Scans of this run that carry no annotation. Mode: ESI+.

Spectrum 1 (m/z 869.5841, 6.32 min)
865.6366, 26; 866.6299, 18; 869.5829, 999

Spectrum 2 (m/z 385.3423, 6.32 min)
86.0575, 159; 88.0729, 62; 129.1008, 428; 130.0849, 388; 147.1111, 135; 282.2790, 999; 283.2828, 155; 325.3228, 283; 326.3066, 62; 343.3312, 128; 367.3327, 406; 368.3312, 44; 385.3419, 870

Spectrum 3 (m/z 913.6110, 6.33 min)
89.0572, 7; 909.6627, 36; 910.5474, 6; 910.6666, 15; 911.6104, 5; 911.6764, 6; 913.6100, 999

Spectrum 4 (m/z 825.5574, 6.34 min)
821.6069, 17; 822.6057, 15; 825.5577, 999

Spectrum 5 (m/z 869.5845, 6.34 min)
89.0561, 5; 865.6309, 19; 866.6345, 8; 869.5835, 999

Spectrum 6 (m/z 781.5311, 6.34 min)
777.5801, 18; 778.5866, 7; 781.5307, 999

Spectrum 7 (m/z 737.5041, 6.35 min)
734.5460, 6; 737.5035, 999

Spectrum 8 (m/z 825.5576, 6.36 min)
821.6045, 20; 822.6072, 12; 825.5568, 999

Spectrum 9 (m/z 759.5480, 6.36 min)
85.0988, 95; 87.0414, 57; 89.0573, 342; 99.1135, 50; 117.0897, 70; 133.0844, 357; 161.1162, 42; 169.1952, 82; 177.1107, 276; 213.2200, 69; 221.1371, 128; 257.2479, 220; 258.2520, 47; 265.1629, 106; 301.2719, 147; 302.2776, 50; 309.1896, 97; 345.3004, 39; 353.2156, 76; 397.2420, 79; 591.3596, 70; 759.5485, 999

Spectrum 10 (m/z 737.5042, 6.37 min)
734.5523, 6; 737.5037, 999

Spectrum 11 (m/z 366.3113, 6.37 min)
111.0538, 544; 128.0805, 999; 282.2784, 63; 366.3114, 750

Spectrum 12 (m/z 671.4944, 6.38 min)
85.0989, 72; 87.0412, 59; 89.0571, 637; 117.0888, 81; 131.0691, 45; 133.0845, 680; 161.1177, 57; 169.1948, 71; 177.1107, 409; 178.1148, 52; 213.2225, 85; 221.1385, 144; 257.2480, 303; 258.2520, 50; 265.1647, 113; 301.2729, 225; 302.2744, 47; 309.1914, 81; 353.2184, 98; 397.2418, 50; 503.3064, 98; 671.4949, 999

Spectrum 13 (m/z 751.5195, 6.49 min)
751.5197, 999

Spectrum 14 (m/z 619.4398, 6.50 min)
540.0019, 9; 619.4393, 999

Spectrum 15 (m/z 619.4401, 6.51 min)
540.0065, 5; 619.4395, 999

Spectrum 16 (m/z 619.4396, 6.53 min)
540.0013, 9; 619.4393, 999

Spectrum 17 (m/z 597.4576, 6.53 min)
85.0990, 136; 87.0411, 48; 89.0571, 687; 99.1148, 84; 113.1305, 66; 117.0890, 69; 127.1463, 52; 133.0845, 816; 177.1116, 495; 178.1163, 53; 183.2106, 153; 221.1374, 187; 265.1638, 111; 271.2624, 115; 283.1725, 75; 309.1885, 93; 315.2887, 157; 316.2946, 48; 371.2285, 57; 415.2543, 536; 416.2589, 119; 597.4581, 999

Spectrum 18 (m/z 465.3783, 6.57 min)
85.0986, 117; 89.0574, 583; 99.1142, 55; 113.1311, 64; 133.0845, 580; 177.1123, 304; 183.2108, 120; 195.1221, 55; 221.1385, 74; 239.1481, 70; 283.1754, 999; 284.1757, 86; 465.3793, 571

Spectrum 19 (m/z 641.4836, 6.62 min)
85.0987, 78; 89.0573, 542; 113.1312, 44; 117.0898, 80; 133.0843, 726; 134.0888, 42; 161.1156, 42; 175.0968, 43; 177.1110, 466; 183.2093, 239; 184.2120, 47; 221.1379, 221; 227.2365, 46; 265.1628, 101; 271.2623, 130; 309.1915, 72; 315.2886, 185; 397.2430, 46; 415.2556, 46; 459.2792, 407; 460.2816, 91; 641.4843, 999

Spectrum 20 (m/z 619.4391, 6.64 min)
540.0051, 11; 619.4393, 999

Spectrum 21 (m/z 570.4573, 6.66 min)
85.0985, 51; 87.0420, 25; 89.0574, 200; 117.0883, 27; 133.0841, 271; 177.1113, 160; 183.2094, 72; 221.1366, 58; 257.2423, 23; 271.2584, 24; 315.2885, 36; 327.2003, 41; 371.2260, 149; 509.4019, 137; 510.4080, 34; 553.4288, 517; 554.4323, 138; 555.4416, 22; 570.4583, 999

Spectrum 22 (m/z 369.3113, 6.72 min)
113.0692, 43; 114.0532, 398; 131.0802, 999; 132.0827, 52; 369.3116, 829

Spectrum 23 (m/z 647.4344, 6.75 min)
99.1181, 11; 133.0872, 12; 149.1356, 11; 175.1111, 17; 195.1088, 11; 229.1558, 11; 270.3155, 27; 361.2324, 14; 449.3392, 11; 459.3302, 12; 503.2736, 13; 627.4339, 11; 630.3944, 13; 631.4237, 17; 643.9297, 12; 644.0037, 21; 644.4250, 28; 644.4607, 28; 644.4959, 28; 645.3925, 33; 645.4869, 14; 647.4342, 999

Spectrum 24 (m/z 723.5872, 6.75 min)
184.0726, 144; 353.3550, 51; 355.2820, 999; 356.2808, 266; 392.2968, 41; 415.2273, 41; 720.4544, 77; 721.5090, 491

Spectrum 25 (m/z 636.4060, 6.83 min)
184.0726, 439; 282.2962, 41; 451.3272, 51; 598.4852, 51; 625.9220, 50; 633.4523, 999; 633.9286, 59; 634.4507, 439; 636.4057, 571

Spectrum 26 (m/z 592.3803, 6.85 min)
89.0560, 36; 111.1127, 16; 133.0874, 25; 177.1101, 15; 210.1191, 16; 219.1233, 15; 243.1511, 17; 254.1470, 31; 265.1593, 18; 281.1846, 13; 281.2903, 19; 293.2549, 15; 308.2254, 15; 309.2481, 14; 330.2468, 16; 581.3942, 57; 581.8878, 21; 589.4233, 317; 589.8949, 87; 590.4245, 148; 590.5233, 42; 592.3793, 999

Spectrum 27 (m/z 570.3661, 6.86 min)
89.0572, 46; 117.0922, 14; 133.0842, 72; 155.1010, 14; 166.0907, 34; 177.1125, 24; 221.1359, 22; 254.1466, 29; 265.1635, 14; 371.2279, 22; 377.2084, 21; 394.3358, 13; 411.3639, 17; 461.7708, 22; 554.4340, 14; 559.3718, 35; 559.8735, 14; 567.3605, 67; 567.4438, 17; 567.8889, 47; 568.3730, 89; 570.3665, 999

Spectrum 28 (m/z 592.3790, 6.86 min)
89.0584, 45; 133.0849, 44; 161.1003, 21; 166.0892, 30; 177.1077, 23; 211.1502, 22; 281.3052, 30; 282.2750, 41; 293.2618, 24; 352.2527, 36; 405.7974, 22; 411.3615, 52; 483.7821, 22; 581.8785, 29; 589.4250, 509; 589.9047, 60; 590.4263, 299; 590.5284, 71; 592.3795, 999

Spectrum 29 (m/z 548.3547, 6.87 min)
89.0580, 61; 124.0794, 11; 133.0847, 48; 144.0766, 11; 155.0968, 20; 166.0900, 12; 177.1114, 29; 188.1019, 19; 210.1138, 16; 221.1384, 23; 232.1322, 16; 254.1444, 18; 419.2212, 11; 439.7530, 16; 440.2502, 11; 537.3627, 45; 537.8607, 24; 545.3627, 94; 545.4009, 152; 545.8804, 24; 546.4013, 101; 548.3529, 999

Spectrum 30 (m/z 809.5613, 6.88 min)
91.0746, 14; 118.0898, 13; 131.0786, 16; 184.0719, 44; 193.0934, 13; 261.1761, 17; 368.2204, 16; 417.2926, 14; 496.3796, 16; 501.2837, 20; 504.6549, 17; 516.3825, 13; 534.7914, 15; 626.3836, 16; 791.4180, 14; 805.5234, 26; 805.5989, 28; 806.5408, 45; 806.6069, 17; 807.5469, 44; 807.6063, 19; 809.5638, 999

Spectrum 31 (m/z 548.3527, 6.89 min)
89.0573, 39; 127.1478, 12; 133.0863, 42; 144.0727, 15; 151.0691, 10; 177.1139, 29; 188.1021, 24; 199.1253, 17; 210.1169, 22; 221.1395, 10; 232.1323, 18; 276.1581, 12; 333.1911, 10; 439.2517, 15; 515.3560, 16; 537.3652, 50; 537.8578, 22; 538.8595, 11; 545.4029, 206; 545.8536, 31; 546.3716, 115; 548.3530, 999

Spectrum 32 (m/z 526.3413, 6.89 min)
89.0570, 64; 124.0782, 13; 133.0834, 37; 144.0743, 15; 177.1134, 30; 199.1265, 13; 210.1168, 34; 221.1393, 26; 232.1271, 20; 254.1439, 19; 276.1531, 21; 308.2242, 16; 417.2447, 17; 417.7417, 18; 515.3545, 24; 515.8465, 36; 523.3337, 24; 523.8296, 28; 523.8665, 19; 524.3647, 24; 524.4330, 23; 526.3403, 999

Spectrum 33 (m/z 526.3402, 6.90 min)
89.0569, 29; 97.1038, 12; 133.0840, 36; 141.1671, 9; 166.0894, 10; 177.1091, 29; 188.1033, 13; 232.1259, 27; 254.1432, 15; 282.2742, 13; 310.3172, 8; 320.1817, 13; 395.2289, 9; 417.2469, 11; 515.3511, 38; 515.8446, 28; 516.3508, 11; 523.3303, 37; 523.8315, 32; 524.3636, 31; 524.4332, 12; 526.3404, 999

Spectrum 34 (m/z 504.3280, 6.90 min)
85.0992, 23; 89.0571, 48; 133.0845, 50; 155.0996, 22; 177.1110, 56; 188.1023, 41; 210.1159, 23; 221.1341, 11; 232.1286, 22; 243.1505, 12; 254.1452, 18; 276.1554, 15; 333.1866, 13; 395.2266, 26; 395.7240, 16; 493.3333, 20; 493.8371, 11; 501.3236, 54; 501.3758, 92; 501.8342, 31; 502.3798, 58; 504.3266, 999

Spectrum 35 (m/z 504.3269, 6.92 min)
85.0989, 14; 89.0572, 42; 102.0662, 12; 133.0847, 45; 144.0740, 15; 155.0973, 19; 166.0881, 38; 177.1124, 13; 188.1004, 11; 210.1183, 18; 254.1452, 14; 285.2800, 10; 333.1907, 13; 395.2275, 30; 395.7263, 10; 493.3343, 17; 501.3328, 67; 501.3753, 95; 501.8204, 39; 502.3268, 19; 502.3785, 59; 504.3264, 999

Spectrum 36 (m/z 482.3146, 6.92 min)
85.0993, 32; 89.0575, 89; 133.0826, 71; 144.0736, 19; 146.0899, 24; 155.0979, 29; 177.1104, 46; 184.1421, 12; 199.1233, 13; 210.1151, 25; 221.1381, 19; 276.1554, 13; 373.2035, 13; 373.7171, 20; 396.3536, 13; 471.3193, 16; 471.8246, 14; 479.3020, 37; 479.8065, 31; 480.3075, 20; 480.3472, 16; 482.3131, 999

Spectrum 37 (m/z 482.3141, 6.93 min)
85.0993, 11; 89.0576, 38; 102.0665, 9; 133.0841, 38; 144.0752, 14; 155.0965, 9; 166.0894, 22; 177.1108, 26; 188.1032, 22; 199.1242, 8; 210.1161, 15; 221.1385, 8; 232.1276, 15; 254.1407, 8; 373.2139, 28; 373.7151, 14; 471.3226, 35; 471.8246, 20; 479.3056, 30; 479.8100, 32; 480.3105, 10; 482.3134, 999

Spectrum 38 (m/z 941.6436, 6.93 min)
89.0591, 7; 937.6943, 27; 938.6993, 13; 941.6418, 999

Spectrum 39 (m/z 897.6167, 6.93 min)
421.3389, 11; 893.6666, 29; 894.6748, 9; 897.6152, 999

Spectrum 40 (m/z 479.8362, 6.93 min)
85.0970, 307; 89.0574, 871; 99.1120, 263; 113.1319, 236; 133.0842, 810; 144.0765, 233; 155.1005, 257; 166.0893, 287; 177.1118, 685; 188.1023, 732; 232.1289, 300; 254.1391, 321; 276.1576, 260; 286.2141, 203; 286.7207, 199; 308.2252, 351; 351.1964, 442; 373.2154, 483; 373.7140, 294; 471.3223, 999; 471.8246, 294; 477.3024, 209

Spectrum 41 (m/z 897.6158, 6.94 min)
421.3396, 5; 893.6632, 29; 894.6587, 13; 895.6664, 8; 897.6151, 999

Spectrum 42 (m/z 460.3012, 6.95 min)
80.0531, 7; 85.0986, 11; 89.0578, 38; 124.0773, 8; 133.0848, 43; 155.1010, 10; 177.1146, 24; 188.1010, 12; 210.1147, 12; 351.2035, 28; 351.7020, 12; 415.3568, 10; 441.3418, 7; 449.3099, 11; 457.2974, 23; 457.3445, 22; 457.7822, 15; 458.2914, 21; 458.3220, 12; 458.3552, 12; 458.7987, 9; 460.3003, 999

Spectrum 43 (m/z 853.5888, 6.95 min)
849.5472, 5; 849.6398, 17; 850.6248, 9; 853.5886, 999

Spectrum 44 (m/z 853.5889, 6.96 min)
849.6382, 19; 850.6352, 13; 853.5891, 999

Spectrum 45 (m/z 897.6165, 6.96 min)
133.0839, 5; 893.5746, 7; 893.6589, 21; 894.6640, 11; 895.6157, 5; 897.6158, 999

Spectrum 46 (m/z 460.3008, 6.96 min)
89.0573, 39; 99.1113, 9; 133.0834, 38; 144.0720, 8; 166.0882, 13; 210.1147, 18; 221.1376, 12; 232.1284, 13; 277.0929, 16; 309.2327, 9; 327.2361, 9; 351.1976, 28; 351.7007, 12; 427.7532, 10; 441.3554, 10; 449.3076, 10; 449.8205, 9; 457.3134, 66; 457.3461, 79; 457.7945, 25; 458.3292, 48; 460.3009, 999

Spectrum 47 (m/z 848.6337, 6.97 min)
85.0979, 20; 89.0572, 131; 99.1138, 20; 133.0845, 212; 161.1168, 19; 177.1099, 157; 184.0747, 23; 197.2258, 17; 283.2627, 20; 291.1925, 18; 329.3038, 18; 331.1756, 19; 589.4808, 17; 787.5829, 36; 788.5870, 26; 831.6114, 66; 832.6129, 30; 845.5408, 27; 845.6102, 20; 846.5350, 19; 846.5762, 17; 848.6321, 999

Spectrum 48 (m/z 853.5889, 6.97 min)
849.6367, 15; 850.6389, 12; 853.5889, 999

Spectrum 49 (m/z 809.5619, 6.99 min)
805.6085, 19; 806.6105, 9; 809.5620, 999

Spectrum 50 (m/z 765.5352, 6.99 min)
435.3539, 11; 761.5839, 7; 765.5349, 999

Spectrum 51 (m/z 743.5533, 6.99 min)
85.0984, 56; 87.0402, 60; 89.0569, 708; 117.0897, 74; 133.0841, 557; 134.0872, 48; 175.0970, 48; 177.1111, 340; 221.1386, 135; 241.2502, 50; 265.1613, 83; 285.2789, 176; 286.2827, 73; 309.1924, 110; 329.3059, 233; 330.3076, 59; 353.2145, 71; 373.3339, 44; 397.2411, 58; 483.3715, 52; 547.3346, 90; 743.5535, 999

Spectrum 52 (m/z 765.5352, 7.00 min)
435.3531, 12; 761.5855, 14; 762.5839, 9; 765.5353, 999

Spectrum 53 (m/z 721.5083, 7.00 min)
718.5579, 5; 719.4461, 6; 721.5086, 999

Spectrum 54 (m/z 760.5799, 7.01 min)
85.0976, 14; 89.0574, 208; 90.0600, 12; 113.1327, 19; 133.0838, 169; 177.1114, 65; 178.1108, 13; 197.2284, 27; 221.1395, 31; 309.1911, 14; 329.3040, 24; 397.2432, 11; 435.2982, 11; 435.3528, 28; 699.5283, 76; 700.5376, 26; 743.5507, 103; 744.5574, 40; 745.5529, 11; 757.5023, 17; 758.5094, 14; 760.5808, 999

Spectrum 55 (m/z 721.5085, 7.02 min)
718.5601, 6; 721.5087, 999

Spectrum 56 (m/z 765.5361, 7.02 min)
89.0572, 6; 761.5833, 6; 762.5919, 8; 765.5355, 999

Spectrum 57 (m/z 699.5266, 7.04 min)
85.0984, 131; 89.0575, 689; 117.0880, 101; 133.0845, 505; 161.1175, 66; 175.0968, 58; 177.1119, 514; 197.2273, 49; 221.1352, 104; 241.2522, 45; 265.1641, 179; 266.1649, 58; 283.2619, 73; 285.2801, 196; 309.1914, 113; 329.3045, 174; 330.3095, 54; 353.2192, 104; 503.3131, 131; 611.4630, 49; 696.4552, 67; 699.5270, 999

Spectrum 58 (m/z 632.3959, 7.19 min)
89.0578, 63; 133.0859, 86; 155.1017, 22; 166.0876, 81; 177.1112, 57; 210.1148, 34; 221.1408, 23; 232.1275, 34; 254.1434, 31; 298.1660, 20; 333.1815, 26; 366.2691, 28; 624.7294, 53; 625.0692, 21; 625.3943, 20; 628.9148, 43; 629.4160, 53; 629.4601, 22; 630.0489, 51; 630.4064, 158; 630.7396, 150; 632.3934, 999

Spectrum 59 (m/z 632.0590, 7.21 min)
89.0564, 27; 117.0896, 22; 133.0832, 41; 144.0746, 49; 188.1026, 52; 210.1195, 36; 232.1278, 51; 235.7953, 23; 254.1432, 25; 265.1475, 37; 322.2370, 26; 325.2716, 29; 326.2811, 21; 368.3236, 32; 624.7318, 54; 625.0677, 61; 628.9061, 52; 629.4066, 34; 629.4434, 41; 630.0458, 69; 630.4047, 234; 632.0569, 999

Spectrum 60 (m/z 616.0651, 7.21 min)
89.0570, 350; 133.0836, 412; 166.0893, 219; 177.1109, 239; 188.1029, 205; 199.1281, 113; 210.1142, 155; 221.1345, 142; 232.1292, 169; 254.1418, 94; 289.1590, 94; 322.2468, 128; 325.2121, 94; 344.2556, 103; 383.9172, 124; 475.9910, 106; 610.0613, 203; 610.3907, 189; 610.7237, 139; 613.4277, 171; 614.4010, 95; 616.0629, 999

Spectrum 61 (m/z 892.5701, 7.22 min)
85.0986, 10; 89.0559, 14; 133.0830, 31; 177.1077, 16; 178.1154, 7; 188.0971, 8; 221.1387, 12; 283.2612, 60; 284.2632, 21; 287.1588, 7; 333.1943, 7; 357.3361, 7; 419.2249, 7; 438.2583, 8; 749.5516, 7; 882.0750, 7; 888.5724, 9; 888.6325, 7; 889.5564, 18; 890.0922, 124; 890.5914, 132; 892.5678, 999

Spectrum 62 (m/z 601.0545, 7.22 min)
89.0570, 627; 117.0855, 144; 133.0841, 864; 144.0756, 521; 166.0898, 508; 177.1102, 435; 188.1023, 558; 210.1160, 325; 221.1393, 246; 232.1293, 280; 254.1418, 212; 322.2437, 204; 323.8470, 163; 377.2104, 318; 593.7252, 163; 595.3787, 267; 595.7186, 390; 596.0461, 216; 598.4142, 148; 598.4893, 199; 599.4117, 267; 601.0543, 999

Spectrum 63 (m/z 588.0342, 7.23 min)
89.0572, 66; 133.0849, 78; 144.0747, 39; 155.0966, 18; 166.0898, 43; 177.1121, 33; 188.1025, 49; 210.1146, 39; 221.1399, 27; 232.1279, 29; 254.1427, 28; 276.1545, 18; 300.2298, 16; 344.2538, 24; 505.9557, 21; 580.7076, 32; 581.0438, 36; 584.8868, 26; 585.3972, 22; 586.0311, 49; 586.3702, 72; 588.0308, 999
